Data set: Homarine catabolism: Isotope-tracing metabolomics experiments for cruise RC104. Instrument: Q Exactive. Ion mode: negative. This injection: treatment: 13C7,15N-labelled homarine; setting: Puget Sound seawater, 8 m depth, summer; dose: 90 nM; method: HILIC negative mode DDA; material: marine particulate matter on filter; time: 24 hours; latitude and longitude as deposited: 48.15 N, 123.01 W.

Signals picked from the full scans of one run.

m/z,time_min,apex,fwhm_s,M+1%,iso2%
238.9073,22.51,1.4e4,21,-,-
114.0548,22.51,1.3e4,35,-,-
212.1324,22.53,3.4e4,26,-,-
212.1230,22.53,1.7e4,60,-,-
224.9067,22.56,2.4e4,9,-,-
107.0602,22.56,1.4e4,45,-,-
146.0349,22.58,7.0e4,44,-,-
160.0619,22.58,3.9e4,18,-,-
165.0772,22.58,3.7e4,29,-,-
188.0933,22.58,1.8e4,21,-,-
102.0184,22.58,1.8e4,26,-,-
103.0289,22.58,1.7e4,16,-,-
151.0695,22.58,1.7e4,39,-,-
80.0241,22.58,1.4e4,17,-,-
126.0549,22.58,1.3e4,30,-,-
153.0407,22.58,1.3e4,10,-,-
148.0698,22.58,1.3e4,10,-,-
190.0807,22.58,1.3e4,16,-,-
256.9147,22.58,1.2e4,9,-,-
212.0174,22.60,3.7e4,29,-,-
147.0301,22.60,3.0e4,36,-,-
194.9516,22.60,3.0e4,114,-,-
163.0696,22.60,1.8e4,26,-,-
149.0823,22.60,1.6e4,17,-,-
211.0731,22.60,1.4e4,23,-,-
150.9370,22.60,1.3e4,23,-,-
61.0139,22.60,1.2e4,8,-,-
219.0885,22.62,5.5e4,7,-,-
183.0668,22.62,2.8e4,14,-,-
249.8836,22.62,1.7e4,11,-,-
207.0517,22.62,1.5e4,7,-,-
150.9584,22.62,1.4e4,21,-,-
61.0361,22.65,4.1e4,34,-,-
116.9583,22.65,3.0e4,100,-,-
234.9324,22.65,3.0e4,70,-,-
148.0618,22.65,2.4e4,17,-,-
185.0460,22.65,2.2e4,7,-,-
264.8995,22.65,2.1e4,27,-,-
234.9446,22.65,2.0e4,13,-,-
118.0034,22.65,1.8e4,12,-,-
172.0700,22.65,1.8e4,26,-,-
121.0031,22.65,1.7e4,10,-,-
155.0353,22.65,1.3e4,21,-,-
174.0412,22.65,1.3e4,12,-,-
107.0367,22.67,3.1e4,17,-,-
131.0433,22.67,1.6e4,38,-,-
226.0728,22.67,1.6e4,34,-,-
305.8742,22.71,2.7e4,61,-,-
199.1696,22.71,1.4e4,11,-,-
61.0152,22.73,2.1e4,30,-,-
196.0719,22.73,1.5e4,16,-,-
90.9322,22.76,2.4e4,44,-,-
261.8911,22.76,2.1e4,20,-,-
218.1044,22.76,1.4e4,9,-,-
61.1149,22.78,8.7e4,6,-,-
255.0998,22.78,1.5e4,13,-,-
176.0650,22.82,1.7e4,61,-,-
108.0320,22.82,1.2e4,9,-,-
118.0078,22.84,7.0e4,66,-,-
157.0107,22.84,2.3e4,5,-,-
327.8630,22.84,2.1e4,40,-,-
344.8529,22.84,1.9e4,15,-,-
160.0700,22.84,1.8e4,12,-,-
194.9639,22.84,1.5e4,12,-,-
154.9588,22.86,3.4e4,9,-,-
160.9484,22.86,1.8e4,102,-,-
61.1149,22.89,9.5e4,12,-,-
178.0725,22.89,1.7e4,30,-,-
234.0991,22.89,1.6e4,20,-,-
146.0965,22.91,1.8e4,26,-,-
61.0363,22.93,2.7e4,15,-,-
346.8462,22.93,1.2e4,12,-,-
157.0107,22.95,2.3e4,9,-,-
241.9069,22.95,2.1e4,23,-,-
152.9166,22.95,1.6e4,22,-,-
150.9584,22.95,1.6e4,35,-,-
211.0731,22.95,1.4e4,9,-,-
199.1697,22.95,1.3e4,8,-,-
61.0200,22.95,1.3e4,16,-,-
314.8809,22.97,2.6e4,35,-,-
268.9203,22.97,1.8e4,38,-,-
149.9617,22.97,1.4e4,22,-,-
143.0702,22.97,1.3e4,48,-,-
282.9030,22.97,1.3e4,13,-,-
61.0085,22.97,1.2e4,17,-,-
109.0758,23.00,1.5e4,58,-,-
282.8697,23.02,3.4e4,18,-,-
112.0140,23.02,1.3e4,13,-,-
172.9162,23.04,3.6e4,64,-,-
184.0066,23.04,2.8e4,36,-,-
382.8170,23.04,2.3e4,20,-,-
190.0808,23.04,1.5e4,22,-,-
228.9278,23.06,2.2e4,34,-,-
174.9646,23.06,2.1e4,39,-,-
61.0039,23.06,2.0e4,26,-,-
232.8956,23.08,6.4e4,47,-,-
322.8620,23.08,4.9e4,36,-,-
222.9294,23.08,2.8e4,46,-,-
147.0189,23.08,1.9e4,14,-,-
290.8660,23.08,1.6e4,6,-,-
